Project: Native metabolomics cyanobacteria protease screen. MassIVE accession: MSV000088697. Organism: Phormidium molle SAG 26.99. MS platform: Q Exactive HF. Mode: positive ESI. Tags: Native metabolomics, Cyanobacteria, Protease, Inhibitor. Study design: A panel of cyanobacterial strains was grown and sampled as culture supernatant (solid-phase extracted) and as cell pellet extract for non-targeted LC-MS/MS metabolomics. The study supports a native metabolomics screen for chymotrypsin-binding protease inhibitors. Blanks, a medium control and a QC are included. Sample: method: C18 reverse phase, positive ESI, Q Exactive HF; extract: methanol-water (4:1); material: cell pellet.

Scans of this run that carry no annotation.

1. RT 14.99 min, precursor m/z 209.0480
mass/charge	RelativeIntensity
201.1583	41
209.0481	100

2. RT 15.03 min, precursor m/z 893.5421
mass/charge	RelativeIntensity
143.9386	5
303.3321	12
316.3877	5
453.1545	6
455.2092	8
481.1862	25
482.1940	28
527.2238	5
555.2250	100
565.0179	5
583.2180	11
614.2345	21
615.2419	36
720.1096	6

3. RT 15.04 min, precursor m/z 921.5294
mass/charge	RelativeIntensity
222.8698	9
483.2198	10
509.1748	6
519.1946	22
537.2071	24
549.2053	21
555.2121	9
565.2001	29
575.1860	11
583.2107	14
593.1926	22
625.2220	100
642.2230	8
643.2313	39

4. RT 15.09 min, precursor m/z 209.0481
mass/charge	RelativeIntensity
61.9838	27
79.9077	35
91.0585	31
95.0866	27
121.1012	36
178.8913	33
209.0474	100

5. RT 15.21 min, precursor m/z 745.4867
mass/charge	RelativeIntensity
65.0399	4
303.3191	7
411.2930	5
454.4400	4
548.3010	5
569.4544	24
745.4859	100

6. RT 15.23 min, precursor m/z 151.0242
mass/charge	RelativeIntensity
95.0858	40
105.0038	25
109.0647	42
123.0810	32
128.0196	100
151.0247	52

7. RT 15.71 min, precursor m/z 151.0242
mass/charge	RelativeIntensity
75.0444	34
109.0645	60
109.1016	35
128.0191	99
131.0215	34
145.9246	42
151.0244	100

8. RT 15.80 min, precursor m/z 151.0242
mass/charge	RelativeIntensity
68.9353	34
72.9374	35
81.0703	42
95.0856	49
105.0697	38
105.9918	32
109.0648	69
117.9662	61
128.0191	91
151.0242	100

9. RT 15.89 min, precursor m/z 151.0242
mass/charge	RelativeIntensity
68.9826	20
81.0704	38
95.0858	32
100.0245	23
109.0651	31
117.9662	64
128.0195	75
151.0242	100

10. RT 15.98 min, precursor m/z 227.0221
mass/charge	RelativeIntensity
86.0966	47
119.1065	18
220.9806	39
221.0035	38
227.0206	100

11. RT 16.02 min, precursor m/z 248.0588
mass/charge	RelativeIntensity
217.7537	11
225.0429	100
227.0217	12
236.1520	3

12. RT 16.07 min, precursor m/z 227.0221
mass/charge	RelativeIntensity
68.8893	27
69.0703	37
157.0390	30
220.9894	64
227.0208	100

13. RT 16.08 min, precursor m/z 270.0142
mass/charge	RelativeIntensity
73.0472	55
224.2580	100
225.2473	73

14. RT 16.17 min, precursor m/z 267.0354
mass/charge	RelativeIntensity
73.0474	100
75.0267	4
91.0579	93
211.0276	7
225.0429	5
227.0227	11
229.0018	39
240.9471	6
247.0113	8
248.9881	5
251.0038	9
252.9833	26
265.0197	21
267.0349	20

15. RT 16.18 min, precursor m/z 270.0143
mass/charge	RelativeIntensity
217.9604	72
224.2659	100
267.9984	94

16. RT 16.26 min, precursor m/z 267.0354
mass/charge	RelativeIntensity
73.0474	91
91.0579	100
211.0269	7
220.2674	6
225.0424	5
227.0231	10
229.0015	35
240.9462	6
247.0116	5
250.9711	4
251.0046	8
252.9839	22
265.0201	20
267.0352	26

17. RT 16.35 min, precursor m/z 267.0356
mass/charge	RelativeIntensity
73.0475	100
91.0579	93
211.0265	5
223.2656	4
225.0426	6
227.0225	9
229.0015	31
240.9478	5
247.0117	7
248.9890	5
251.0038	5
252.9834	23
265.0194	19
267.0354	22

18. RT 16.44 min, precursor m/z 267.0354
mass/charge	RelativeIntensity
73.0474	100
91.0578	99
211.0280	8
225.0435	9
227.0222	13
229.0014	35
240.9479	6
247.0131	7
248.9881	6
250.9668	6
251.0034	5
252.9833	27
265.0200	21
267.0354	21

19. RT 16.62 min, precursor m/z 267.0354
mass/charge	RelativeIntensity
73.0475	100
75.0272	4
91.0579	99
192.9834	3
211.0279	5
225.0434	8
227.0228	9
229.0016	36
240.9474	5
247.0122	7
251.0042	4
252.9828	24
265.0199	19
267.0356	26

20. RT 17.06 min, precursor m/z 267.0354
mass/charge	RelativeIntensity
73.0475	100
91.0579	97
211.0275	6
220.2667	6
225.0435	5
227.0226	13
229.0016	39
240.9469	7
247.0119	5
248.9908	4
251.0035	5
252.9835	27
265.0203	18
267.0353	19

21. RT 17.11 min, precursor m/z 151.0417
mass/charge	RelativeIntensity
67.0550	56
73.0468	50
75.0270	42
81.0703	92
95.0863	100
105.0707	58
109.0654	69
109.1018	98
151.0410	99

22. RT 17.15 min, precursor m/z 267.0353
mass/charge	RelativeIntensity
73.0474	98
91.0578	100
211.0279	7
225.0432	7
227.0224	15
229.0012	41
240.9467	8
247.0128	6
248.9888	4
250.9690	4
251.0055	7
252.9830	31
265.0198	22
267.0352	23

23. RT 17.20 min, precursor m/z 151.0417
mass/charge	RelativeIntensity
66.9977	32
73.0473	47
81.0699	43
91.0576	37
93.0545	56
95.0857	100
100.9354	36
109.0651	60
109.1012	55
123.0801	37
130.9171	28
151.0415	91

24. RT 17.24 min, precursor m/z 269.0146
mass/charge	RelativeIntensity
54.9111	12
73.0475	98
75.0439	20
91.0577	94
93.0543	30
145.8760	13
228.9982	17
230.9969	43
254.9600	55
266.9960	100

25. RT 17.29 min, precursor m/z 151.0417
mass/charge	RelativeIntensity
61.9697	22
75.0443	31
81.0704	24
91.0579	44
93.0547	32
95.0859	54
109.0652	21
109.1016	27
151.0406	100

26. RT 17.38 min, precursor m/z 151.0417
mass/charge	RelativeIntensity
67.0549	22
73.0472	19
75.0268	18
75.0439	39
77.0237	16
81.0703	44
91.0577	29
93.0546	37
95.0861	46
109.0652	39
109.1014	37
151.0417	100

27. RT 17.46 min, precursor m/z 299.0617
mass/charge	RelativeIntensity
73.0470	20
91.0579	27
225.0442	15
268.9972	38
269.9798	14
285.0281	100

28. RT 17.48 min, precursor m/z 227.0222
mass/charge	RelativeIntensity
53.9203	59
225.0169	100
227.0191	100

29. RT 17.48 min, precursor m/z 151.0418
mass/charge	RelativeIntensity
67.0553	23
73.0474	37
75.0263	18
75.0442	41
81.0705	27
91.0580	41
93.0547	58
95.0340	24
95.0858	65
109.0655	35
109.1015	50
123.0809	23
151.0422	100

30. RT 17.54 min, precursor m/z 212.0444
mass/charge	RelativeIntensity
59.0245	42
212.0464	100
